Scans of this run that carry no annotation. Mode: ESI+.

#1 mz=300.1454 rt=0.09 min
157.0038 (6), 170.1560 (5), 174.0550 (8), 200.1759 (3), 240.1896 (24), 240.9593 (14), 241.9591 (5), 256.2364 (6), 258.8715 (11), 281.1948 (3), 283.1631 (100), 284.1302 (4)

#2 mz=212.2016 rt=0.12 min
96.0863 (71), 99.0738 (25), 100.0095 (100), 127.1633 (32), 142.1368 (42), 176.1638 (23), 178.1867 (43), 179.2191 (62), 186.1040 (19), 194.1605 (36)

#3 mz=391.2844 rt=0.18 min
72.0164 (8), 113.1449 (20), 149.0019 (100), 150.0372 (28), 151.0071 (16), 166.9102 (8), 240.1617 (5), 261.0319 (5), 262.2304 (7), 269.2495 (10), 277.0665 (9), 278.2939 (6), 279.2199 (65), 280.2011 (55), 290.9990 (5), 296.8763 (6), 306.9485 (25), 309.9768 (14), 311.0674 (40), 316.0043 (23), 320.7464 (6), 328.8590 (20), 330.2946 (9), 333.1961 (41), 334.0669 (12), 336.1157 (7), 346.2194 (10), 348.9514 (25), 351.3459 (8), 367.0733 (5), 369.3208 (6), 371.0569 (5), 374.2255 (47), 375.1621 (37), 384.2448 (9), 387.1804 (7)

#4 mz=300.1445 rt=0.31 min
119.1074 (11), 142.1411 (6), 164.9124 (13), 201.0783 (5), 202.9947 (10), 211.1866 (25), 212.0053 (9), 216.0498 (12), 224.2252 (10), 238.1485 (8), 240.1185 (44), 241.0920 (32), 242.1362 (39), 256.2113 (17), 257.3176 (6), 281.1284 (11), 283.1824 (100)

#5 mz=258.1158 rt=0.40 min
176.7832 (9), 179.9785 (17), 197.0152 (9), 198.1190 (14), 205.2276 (13), 213.1581 (5), 216.2059 (20), 217.2568 (7), 224.2839 (7), 226.2295 (11), 240.0979 (100)

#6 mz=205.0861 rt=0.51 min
135.0590 (10), 145.9993 (5), 147.0149 (18), 149.0447 (100), 159.0212 (11), 162.0948 (3), 177.0963 (6), 178.1489 (6), 187.1589 (7)

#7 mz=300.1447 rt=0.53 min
170.1584 (7), 187.2003 (6), 221.1438 (20), 227.0618 (5), 227.8835 (9), 230.0948 (11), 238.1720 (14), 240.1244 (6), 242.0643 (11), 255.1093 (9), 255.9707 (33), 256.9397 (8), 260.0657 (6), 265.1953 (16), 282.2010 (100), 283.2177 (75), 284.1726 (19)

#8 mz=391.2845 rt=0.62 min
113.1465 (53), 123.0872 (17), 139.1632 (8), 149.0832 (90), 150.0459 (71), 164.9827 (7), 167.1378 (31), 168.0651 (11), 215.1296 (9), 245.1704 (7), 261.2842 (22), 262.2793 (10), 279.3253 (76), 280.2634 (100), 291.3405 (9), 307.1868 (26), 310.1405 (16), 311.0379 (30), 315.9055 (7), 328.8846 (31), 331.0078 (13), 333.2128 (22), 334.1764 (36), 345.8969 (8), 348.0938 (8), 349.0932 (7), 350.0778 (15), 351.1143 (35), 352.1272 (12), 353.0603 (8), 358.1710 (12), 365.9505 (8), 369.9932 (8), 374.2514 (75), 375.1935 (36), 384.3235 (15)

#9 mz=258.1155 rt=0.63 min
171.0131 (1), 186.0582 (2), 196.2241 (1), 198.8999 (2), 200.8618 (1), 216.9107 (1), 258.1138 (100)

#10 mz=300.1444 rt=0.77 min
126.1514 (8), 140.0836 (3), 142.1641 (12), 168.1235 (6), 229.0726 (22), 239.9260 (5), 241.1173 (12), 242.1736 (17), 242.9851 (12), 244.1603 (18), 255.1710 (9), 260.9418 (12), 265.1783 (12), 267.1082 (9), 280.1037 (4), 282.2223 (43), 283.2298 (100)

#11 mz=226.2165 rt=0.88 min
72.0978 (28), 86.1007 (38), 87.9897 (6), 93.1073 (22), 123.0913 (9), 128.8596 (5), 140.1690 (8), 142.0848 (9), 149.1184 (9), 155.1785 (7), 156.0310 (16), 166.1373 (25), 167.0720 (88), 168.1184 (4), 169.1771 (16), 171.2183 (5), 181.9300 (12), 184.2270 (14), 185.1297 (13), 190.2348 (12), 192.1552 (5), 198.2182 (14), 208.0687 (77), 209.1301 (100)

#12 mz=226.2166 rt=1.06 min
135.9272 (17), 139.0726 (7), 140.1745 (12), 150.0767 (38), 154.1672 (19), 166.1981 (40), 169.1782 (14), 180.1615 (7), 193.1938 (25), 208.1979 (100), 209.2097 (57)

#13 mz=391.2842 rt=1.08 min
113.0777 (6), 114.1101 (9), 129.0412 (15), 149.0790 (82), 150.1197 (37), 167.0474 (33), 208.9327 (6), 216.1493 (13), 230.1187 (8), 261.2749 (29), 262.1282 (9), 279.3210 (12), 280.2161 (100), 290.9157 (16), 306.8705 (45), 308.0854 (28), 309.1034 (6), 309.8779 (7), 310.8701 (50), 320.1514 (10), 326.1213 (7), 328.8897 (24), 330.1637 (9), 332.2126 (8), 333.0451 (37), 334.1273 (12), 336.1303 (17), 347.0756 (10), 348.0082 (16), 349.9886 (11), 351.1519 (39), 366.3077 (9), 369.3272 (13), 374.1294 (47), 375.1783 (51), 384.3026 (8)

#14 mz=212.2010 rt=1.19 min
113.0725 (3), 123.1317 (15), 147.8560 (7), 152.1510 (25), 153.1441 (100), 154.0364 (17), 166.1450 (10), 180.1670 (8), 185.2040 (6), 194.1632 (46), 195.1905 (10)

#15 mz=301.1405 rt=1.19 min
109.9429 (1), 127.8445 (1), 128.9535 (2), 144.9273 (1), 188.0635 (1), 202.0123 (1), 217.9741 (1), 218.8645 (1), 240.2311 (2), 301.1432 (100)

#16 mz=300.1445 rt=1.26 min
138.1805 (5), 187.0540 (6), 200.1783 (21), 204.0262 (5), 205.1491 (7), 211.0568 (4), 218.9888 (5), 219.7794 (11), 228.1536 (18), 236.2418 (8), 239.9799 (24), 241.0993 (46), 241.8981 (6), 242.8154 (19), 244.1037 (9), 254.1591 (7), 257.1872 (5), 257.9485 (5), 260.0867 (6), 264.0364 (3), 272.0632 (13), 282.2624 (57), 283.2132 (100)

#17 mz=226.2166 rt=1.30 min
110.0870 (6), 142.0708 (10), 145.0654 (9), 154.1524 (3), 167.1620 (95), 181.1514 (5), 192.0916 (5), 208.1554 (100), 209.2050 (20)

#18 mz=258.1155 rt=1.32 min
185.1422 (13), 198.2512 (8), 200.2559 (13), 200.9083 (6), 214.8564 (29), 216.0676 (48), 217.0331 (16), 223.2445 (13), 230.2358 (8), 240.2182 (100), 241.1781 (48)

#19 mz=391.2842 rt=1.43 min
114.0937 (13), 149.0262 (93), 150.1245 (42), 167.1419 (26), 168.0976 (19), 200.0384 (13), 261.1592 (35), 262.1787 (48), 274.1913 (16), 277.0235 (13), 279.1382 (95), 280.1853 (100), 286.8525 (8), 290.9041 (10), 294.2034 (12), 296.9879 (17), 300.2601 (12), 307.0810 (28), 309.0596 (14), 310.9383 (41), 322.0424 (14), 323.2013 (13), 328.8315 (44), 331.9525 (34), 333.3849 (63), 334.7427 (33), 348.2693 (16), 349.0563 (32), 350.9947 (33), 353.0307 (30), 353.7996 (12), 356.0539 (10), 369.2149 (26), 374.0133 (63), 374.9346 (26), 376.0196 (37)

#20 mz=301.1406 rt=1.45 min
128.9534 (1), 175.0845 (1), 175.0927 (1), 218.8636 (1), 240.2332 (3), 301.1432 (100)

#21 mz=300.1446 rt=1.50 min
106.0744 (10), 157.1499 (5), 162.1010 (9), 164.7923 (5), 203.0865 (14), 215.0184 (17), 218.1667 (13), 218.9995 (12), 242.1249 (34), 245.2546 (8), 263.8189 (6), 265.1289 (9), 274.9828 (9), 282.1551 (61), 283.2722 (100)

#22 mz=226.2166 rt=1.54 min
83.1020 (9), 127.1128 (17), 137.0633 (10), 139.1694 (15), 151.9716 (16), 166.0821 (65), 168.1531 (24), 181.1575 (29), 184.1709 (21), 208.1524 (100), 209.1419 (54), 215.0615 (10), 226.2184 (23)

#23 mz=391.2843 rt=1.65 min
99.1268 (6), 113.0854 (17), 113.9084 (22), 148.9070 (100), 149.9563 (76), 167.0721 (22), 177.1032 (12), 216.0897 (7), 225.1109 (11), 229.1002 (8), 250.0520 (8), 257.2479 (26), 262.3223 (9), 279.1263 (39), 280.1314 (85), 300.7975 (9), 306.1371 (23), 306.9379 (44), 310.9697 (32), 319.2996 (9), 321.2307 (9), 324.9280 (16), 325.9670 (8), 329.0001 (38), 331.8483 (41), 334.1202 (21), 334.9013 (25), 348.8669 (15), 349.9913 (11), 351.1063 (63), 352.9525 (6), 357.1091 (11), 374.0880 (90), 375.1472 (87), 375.9938 (8), 384.1169 (8)

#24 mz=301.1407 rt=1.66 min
95.8991 (1), 99.0817 (1), 128.9533 (2), 184.8894 (1), 215.1671 (1), 218.8628 (1), 240.2333 (2), 301.1431 (100)

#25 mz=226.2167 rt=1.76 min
59.0863 (4), 128.9659 (22), 138.1659 (9), 153.1571 (5), 167.2188 (74), 168.1996 (9), 169.9120 (14), 192.2256 (6), 208.1852 (100)

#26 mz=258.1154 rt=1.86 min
88.1085 (7), 112.1049 (6), 123.9345 (5), 125.0194 (6), 156.0333 (6), 158.1811 (9), 184.1034 (5), 197.9162 (13), 200.2100 (18), 211.9850 (26), 213.2253 (13), 214.2688 (5), 215.0204 (11), 217.1104 (5), 223.2839 (9), 240.2546 (100), 241.2720 (82)

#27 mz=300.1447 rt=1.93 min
100.1156 (4), 178.1498 (15), 182.0168 (10), 198.9269 (4), 215.0859 (10), 216.7682 (4), 225.2537 (9), 227.0330 (7), 237.2901 (3), 238.9704 (12), 240.0656 (5), 240.9493 (37), 244.1653 (6), 245.1015 (22), 255.2088 (4), 265.0978 (20), 273.0348 (8), 282.3395 (57), 283.2471 (100)

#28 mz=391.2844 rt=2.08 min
112.9661 (8), 149.0219 (100), 150.0074 (53), 151.9287 (8), 167.0175 (10), 168.0902 (21), 261.3195 (15), 262.1191 (35), 271.0238 (10), 275.0778 (9), 279.0271 (46), 280.2003 (42), 294.2062 (19), 295.0575 (8), 302.0380 (11), 304.2090 (8), 306.8941 (17), 310.2699 (17), 310.9219 (49), 319.3013 (10), 319.9846 (30), 328.8861 (32), 330.2019 (9), 332.2296 (47), 347.9765 (26), 350.1314 (13), 351.0763 (28), 354.9974 (12), 358.0822 (13), 358.9367 (15), 366.0762 (8), 366.9114 (8), 369.1411 (23), 374.2450 (60), 375.0930 (64), 385.1994 (27)

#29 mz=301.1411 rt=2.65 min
129.0126 (9), 153.1689 (10), 159.9041 (6), 173.1099 (11), 185.2261 (7), 187.1974 (11), 191.0607 (7), 197.2197 (4), 203.1913 (5), 213.2108 (13), 219.0977 (86), 223.1921 (6), 235.2213 (3), 243.0809 (18), 245.1843 (54), 255.2802 (4), 257.2138 (17), 259.1644 (23), 265.3208 (27), 269.2089 (14), 273.1545 (11), 282.2673 (13), 283.3327 (81), 284.3116 (100), 285.3340 (16)

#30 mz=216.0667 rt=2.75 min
85.0707 (36), 111.0483 (18), 128.0785 (100), 143.1050 (5), 145.9485 (4), 154.0121 (17), 156.0633 (6), 157.0042 (10), 181.1466 (6), 184.1830 (4), 198.1355 (71), 199.1015 (7)

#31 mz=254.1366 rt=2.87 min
129.0207 (3), 154.1275 (4), 171.1737 (3), 172.0968 (6), 173.0733 (13), 186.9788 (18), 193.0642 (4), 194.0603 (6), 195.1325 (16), 196.2209 (4), 207.2511 (6), 209.2393 (3), 219.1720 (8), 222.1043 (21), 236.1411 (100), 237.1899 (14)

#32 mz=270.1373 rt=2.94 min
103.0604 (55), 149.1475 (3), 151.0385 (8), 157.0767 (5), 165.9799 (3), 185.1342 (6), 188.0366 (16), 190.8966 (4), 193.8113 (4), 204.9929 (5), 209.0792 (34), 211.2604 (19), 211.9887 (8), 216.2272 (4), 220.2001 (7), 226.1591 (4), 227.2465 (12), 228.1725 (15), 234.2001 (24), 235.1058 (15), 238.0216 (13), 252.1953 (100), 253.0272 (100)

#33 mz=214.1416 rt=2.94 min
141.0008 (1), 155.1180 (1), 158.0274 (1), 214.1414 (100)

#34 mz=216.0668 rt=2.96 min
103.9534 (2), 128.0133 (2), 198.1849 (5), 216.0666 (100)

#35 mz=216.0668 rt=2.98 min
155.0504 (10), 157.1780 (5), 158.0576 (3), 164.9973 (4), 171.1088 (6), 175.0860 (24), 189.1480 (7), 198.1904 (100), 199.1549 (18)

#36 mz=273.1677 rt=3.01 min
90.0893 (4), 109.9391 (4), 118.0937 (4), 128.8981 (10), 151.1281 (12), 161.1463 (5), 185.2127 (18), 192.0969 (5), 201.1908 (5), 202.2567 (10), 205.0594 (4), 209.0422 (3), 213.1882 (6), 214.9560 (7), 216.2770 (7), 227.2494 (6), 231.2040 (12), 241.1768 (18), 245.2713 (5), 246.2742 (6), 255.2210 (100)

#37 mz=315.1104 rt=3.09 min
109.1459 (16), 109.8818 (13), 128.9533 (100), 147.0790 (21), 156.9482 (34), 178.9622 (18), 187.1127 (28), 212.8947 (16), 232.9356 (17), 269.1881 (23)

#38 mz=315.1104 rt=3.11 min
142.9564 (4), 147.1412 (11), 169.2104 (14), 173.2203 (4), 185.2304 (30), 189.1789 (42), 198.1441 (10), 205.2441 (13), 211.2175 (14), 212.2374 (41), 216.2167 (97), 216.9793 (4), 226.2275 (11), 230.0781 (6), 231.0182 (34), 235.1987 (7), 249.8967 (10), 253.1622 (6), 255.0615 (18), 256.2321 (21), 269.2613 (22), 271.0294 (33), 272.0297 (6), 273.1500 (9), 279.2900 (7), 297.2441 (100), 298.2185 (53)

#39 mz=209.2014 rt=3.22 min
69.0896 (6), 109.0920 (5), 123.1572 (9), 125.0680 (8), 135.0498 (6), 139.1113 (29), 145.1611 (4), 149.0652 (83), 149.8535 (4), 163.1983 (4), 165.0197 (10), 167.0346 (21), 182.1913 (19), 191.1135 (100), 192.0897 (18)

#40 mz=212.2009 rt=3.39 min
72.0843 (37), 98.9495 (14), 112.0958 (7), 121.9938 (16), 125.0342 (22), 129.0874 (5), 138.0784 (12), 141.1125 (48), 166.1730 (8), 171.1346 (6), 176.2010 (4), 176.9285 (4), 194.1307 (100)

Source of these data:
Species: Homo sapiens
Mass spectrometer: LTQ Orbitrap Velos
Treatment: Zika virus infection
Strain: Huh7 cell line
Material: cultured cells (lipid extract)
Time: 48 h post infection
Method: positive ion mode lipidomics, LC-MS/MS
Study: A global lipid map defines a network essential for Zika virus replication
